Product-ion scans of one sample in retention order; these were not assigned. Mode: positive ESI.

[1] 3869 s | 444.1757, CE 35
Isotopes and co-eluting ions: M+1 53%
x = 169.107 ab = 7
x = 184.130 ab = 15
x = 251.172 ab = 4
x = 284.932 ab = 17
x = 294.830 ab = 8
x = 313.177 ab = 13
x = 315.296 ab = 4
x = 328.256 ab = 16
x = 331.212 ab = 100
x = 333.285 ab = 10
x = 352.796 ab = 11
x = 357.176 ab = 4
x = 358.234 ab = 4
x = 368.058 ab = 12
x = 369.200 ab = 4
x = 373.302 ab = 13
x = 381.006 ab = 10
x = 383.218 ab = 15
x = 384.260 ab = 30
x = 386.185 ab = 8
x = 397.385 ab = 10
x = 400.419 ab = 6
x = 408.058 ab = 10
x = 409.192 ab = 4
x = 411.189 ab = 4
x = 425.197 ab = 12
x = 426.210 ab = 30
x = 427.156 ab = 7

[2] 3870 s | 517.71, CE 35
x = 312.159 ab = 8
x = 325.992 ab = 18
x = 346.182 ab = 15
x = 394.827 ab = 18
x = 404.273 ab = 42
x = 405.065 ab = 10
x = 464.661 ab = 15
x = 471.398 ab = 100
x = 482.386 ab = 14
x = 497.329 ab = 9
x = 498.994 ab = 26
x = 499.932 ab = 17
x = 508.621 ab = 60

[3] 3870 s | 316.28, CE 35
x = 226.974 ab = 11
x = 267.207 ab = 4
x = 280.264 ab = 59
x = 281.065 ab = 4
x = 285.185 ab = 4
x = 298.214 ab = 100
x = 299.064 ab = 12
x = 302.177 ab = 4

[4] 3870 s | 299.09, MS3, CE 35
x = 193.143 ab = 5
x = 196.794 ab = 19
x = 209.008 ab = 6
x = 211.107 ab = 36
x = 211.846 ab = 8
x = 213.341 ab = 14
x = 238.277 ab = 68
x = 239.090 ab = 86
x = 240.730 ab = 13
x = 243.204 ab = 14
x = 252.026 ab = 24
x = 252.923 ab = 10
x = 256.178 ab = 18
x = 266.085 ab = 100
x = 267.022 ab = 57
x = 269.141 ab = 7
x = 271.136 ab = 15
x = 281.059 ab = 44
x = 281.968 ab = 7
x = 284.061 ab = 82
x = 285.258 ab = 13

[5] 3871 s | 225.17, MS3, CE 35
x = 179.237 ab = 20
x = 193.140 ab = 12
x = 194.098 ab = 8
x = 195.268 ab = 39
x = 197.185 ab = 44
x = 207.196 ab = 24
x = 210.043 ab = 100

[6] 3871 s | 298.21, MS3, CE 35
x = 134.993 ab = 3
x = 174.720 ab = 4
x = 233.450 ab = 6
x = 239.312 ab = 6
x = 250.476 ab = 9
x = 251.103 ab = 7
x = 254.939 ab = 4
x = 256.090 ab = 13
x = 262.477 ab = 12
x = 263.376 ab = 3
x = 268.415 ab = 13
x = 270.097 ab = 33
x = 280.251 ab = 100

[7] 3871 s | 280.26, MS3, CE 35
x = 97.255 ab = 17
x = 98.056 ab = 4
x = 106.142 ab = 8
x = 118.895 ab = 4
x = 121.022 ab = 49
x = 133.060 ab = 24
x = 140.092 ab = 33
x = 152.896 ab = 7
x = 153.982 ab = 22
x = 155.982 ab = 5
x = 219.427 ab = 28
x = 237.480 ab = 15
x = 250.181 ab = 57
x = 262.263 ab = 100
x = 263.238 ab = 26

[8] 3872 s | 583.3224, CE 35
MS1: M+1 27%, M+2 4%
x = 281.255 ab = 3
x = 341.260 ab = 22
x = 354.251 ab = 3
x = 464.360 ab = 4
x = 565.290 ab = 100

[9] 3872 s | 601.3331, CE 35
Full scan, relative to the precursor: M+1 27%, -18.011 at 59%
x = 183.227 ab = 32
x = 218.833 ab = 44
x = 323.327 ab = 13
x = 327.110 ab = 21
x = 331.340 ab = 15
x = 339.054 ab = 14
x = 379.210 ab = 74
x = 391.407 ab = 22
x = 398.335 ab = 15
x = 417.327 ab = 23
x = 423.142 ab = 12
x = 447.693 ab = 10
x = 467.060 ab = 11
x = 471.475 ab = 12
x = 528.738 ab = 16
x = 537.502 ab = 32
x = 544.252 ab = 20
x = 556.257 ab = 14
x = 566.208 ab = 35
x = 567.690 ab = 20
x = 569.848 ab = 21
x = 574.236 ab = 31
x = 578.048 ab = 20
x = 583.130 ab = 25
x = 584.274 ab = 100
x = 586.888 ab = 26
x = 592.662 ab = 21
x = 594.013 ab = 36

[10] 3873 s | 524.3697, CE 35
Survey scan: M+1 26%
x = 183.922 ab = 15
x = 311.121 ab = 3
x = 326.298 ab = 4
x = 439.213 ab = 4
x = 465.360 ab = 3
x = 494.328 ab = 5
x = 498.335 ab = 3
x = 506.398 ab = 86
x = 507.424 ab = 100
x = 508.399 ab = 7

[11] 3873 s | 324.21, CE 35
x = 268.120 ab = 100

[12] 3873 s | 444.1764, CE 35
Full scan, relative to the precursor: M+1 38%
x = 192.822 ab = 9
x = 196.929 ab = 8
x = 205.037 ab = 5
x = 265.097 ab = 4
x = 272.204 ab = 5
x = 283.177 ab = 4
x = 284.128 ab = 5
x = 298.103 ab = 5
x = 307.092 ab = 7
x = 310.705 ab = 7
x = 313.172 ab = 10
x = 315.208 ab = 5
x = 331.299 ab = 100
x = 357.170 ab = 29
x = 358.241 ab = 38
x = 368.811 ab = 6
x = 383.038 ab = 22
x = 384.225 ab = 17
x = 395.306 ab = 9
x = 397.654 ab = 10
x = 400.437 ab = 5
x = 403.173 ab = 6
x = 409.323 ab = 6
x = 420.773 ab = 11
x = 425.369 ab = 31
x = 426.369 ab = 28
x = 427.346 ab = 6
x = 434.781 ab = 10

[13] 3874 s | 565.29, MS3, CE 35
x = 341.377 ab = 100

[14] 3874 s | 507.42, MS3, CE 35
x = 447.630 ab = 10
x = 448.343 ab = 100
x = 494.996 ab = 3

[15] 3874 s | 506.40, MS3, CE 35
x = 163.066 ab = 13
x = 267.150 ab = 9
x = 447.423 ab = 100
x = 448.403 ab = 76
x = 475.386 ab = 17

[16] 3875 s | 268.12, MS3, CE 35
x = 212.031 ab = 100
x = 252.202 ab = 5

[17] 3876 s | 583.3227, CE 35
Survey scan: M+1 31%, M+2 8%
x = 341.413 ab = 39
x = 564.731 ab = 14
x = 565.397 ab = 100

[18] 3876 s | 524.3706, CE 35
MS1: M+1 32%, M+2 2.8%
x = 184.043 ab = 18
x = 185.035 ab = 5
x = 506.469 ab = 100
x = 507.504 ab = 94

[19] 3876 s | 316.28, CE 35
x = 226.963 ab = 3
x = 280.283 ab = 52
x = 298.288 ab = 100
x = 299.075 ab = 11

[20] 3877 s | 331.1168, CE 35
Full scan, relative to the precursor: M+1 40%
x = 165.002 ab = 15
x = 166.987 ab = 13
x = 183.139 ab = 21
x = 193.205 ab = 20
x = 195.079 ab = 14
x = 209.067 ab = 13
x = 209.992 ab = 28
x = 211.141 ab = 68
x = 225.104 ab = 100
x = 238.099 ab = 69
x = 239.186 ab = 38
x = 243.131 ab = 38
x = 251.099 ab = 16
x = 253.152 ab = 70
x = 254.236 ab = 17
x = 256.077 ab = 13
x = 269.150 ab = 17
x = 271.169 ab = 57
x = 281.148 ab = 61
x = 283.075 ab = 13
x = 284.108 ab = 40
x = 285.185 ab = 23
x = 288.238 ab = 14
x = 299.023 ab = 100
x = 302.204 ab = 16
x = 303.192 ab = 22
x = 313.239 ab = 30
x = 316.023 ab = 16

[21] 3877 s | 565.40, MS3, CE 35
x = 341.356 ab = 100
x = 547.448 ab = 3

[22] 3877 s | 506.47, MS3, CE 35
x = 163.018 ab = 3
x = 177.476 ab = 7
x = 311.474 ab = 5
x = 312.575 ab = 8
x = 447.434 ab = 92
x = 448.350 ab = 100
x = 462.294 ab = 7

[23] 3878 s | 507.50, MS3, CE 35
x = 162.981 ab = 4
x = 180.958 ab = 3
x = 222.129 ab = 3
x = 277.600 ab = 5
x = 298.417 ab = 4
x = 312.461 ab = 11
x = 420.117 ab = 5
x = 447.641 ab = 23
x = 448.425 ab = 100
x = 465.229 ab = 8
x = 471.228 ab = 12
x = 489.268 ab = 6

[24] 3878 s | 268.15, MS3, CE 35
x = 212.043 ab = 100
x = 252.185 ab = 7

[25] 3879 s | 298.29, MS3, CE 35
x = 242.217 ab = 4
x = 256.383 ab = 5
x = 262.188 ab = 9
x = 263.127 ab = 8
x = 268.319 ab = 6
x = 269.888 ab = 15
x = 280.253 ab = 100

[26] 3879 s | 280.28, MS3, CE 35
x = 90.683 ab = 7
x = 93.169 ab = 5
x = 94.867 ab = 6
x = 97.013 ab = 7
x = 104.984 ab = 12
x = 111.871 ab = 19
x = 112.741 ab = 7
x = 118.969 ab = 3
x = 122.184 ab = 3
x = 134.878 ab = 5
x = 149.108 ab = 6
x = 160.871 ab = 4
x = 195.374 ab = 6
x = 238.124 ab = 4
x = 245.341 ab = 4
x = 250.288 ab = 21
x = 260.379 ab = 15
x = 262.252 ab = 100
x = 263.030 ab = 15
x = 270.128 ab = 9

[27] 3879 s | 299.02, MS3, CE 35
x = 183.110 ab = 7
x = 211.113 ab = 62
x = 221.179 ab = 19
x = 238.043 ab = 40
x = 239.156 ab = 45
x = 240.241 ab = 17
x = 241.035 ab = 12
x = 243.041 ab = 10
x = 257.441 ab = 14
x = 266.053 ab = 80
x = 267.084 ab = 29
x = 269.092 ab = 7
x = 271.217 ab = 100
x = 281.214 ab = 20
x = 284.073 ab = 79
x = 284.934 ab = 9

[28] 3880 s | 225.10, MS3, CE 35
x = 159.995 ab = 5
x = 167.048 ab = 22
x = 194.260 ab = 42
x = 196.961 ab = 53
x = 206.843 ab = 6
x = 210.000 ab = 100

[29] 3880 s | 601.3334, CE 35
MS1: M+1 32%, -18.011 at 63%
x = 239.198 ab = 5
x = 241.986 ab = 9
x = 311.144 ab = 12
x = 316.395 ab = 9
x = 331.278 ab = 7
x = 359.709 ab = 5
x = 389.329 ab = 5
x = 438.508 ab = 7
x = 441.393 ab = 5
x = 443.255 ab = 9
x = 477.309 ab = 5
x = 478.081 ab = 6
x = 515.311 ab = 9
x = 527.339 ab = 8
x = 530.139 ab = 14
x = 534.322 ab = 5
x = 540.155 ab = 5
x = 542.092 ab = 5
x = 563.831 ab = 11
x = 565.279 ab = 21
x = 568.240 ab = 13
x = 569.134 ab = 28
x = 575.984 ab = 13
x = 582.425 ab = 38
x = 583.220 ab = 100
x = 589.072 ab = 8
x = 592.227 ab = 13
x = 592.966 ab = 5

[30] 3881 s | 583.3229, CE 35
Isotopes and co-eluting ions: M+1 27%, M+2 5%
x = 341.385 ab = 39
x = 470.995 ab = 4
x = 534.407 ab = 3
x = 565.260 ab = 100

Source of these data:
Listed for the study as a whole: food metagenome, blank sample
Instrument: LTQ-FT (Thermo Fisher Scientific)
Sample: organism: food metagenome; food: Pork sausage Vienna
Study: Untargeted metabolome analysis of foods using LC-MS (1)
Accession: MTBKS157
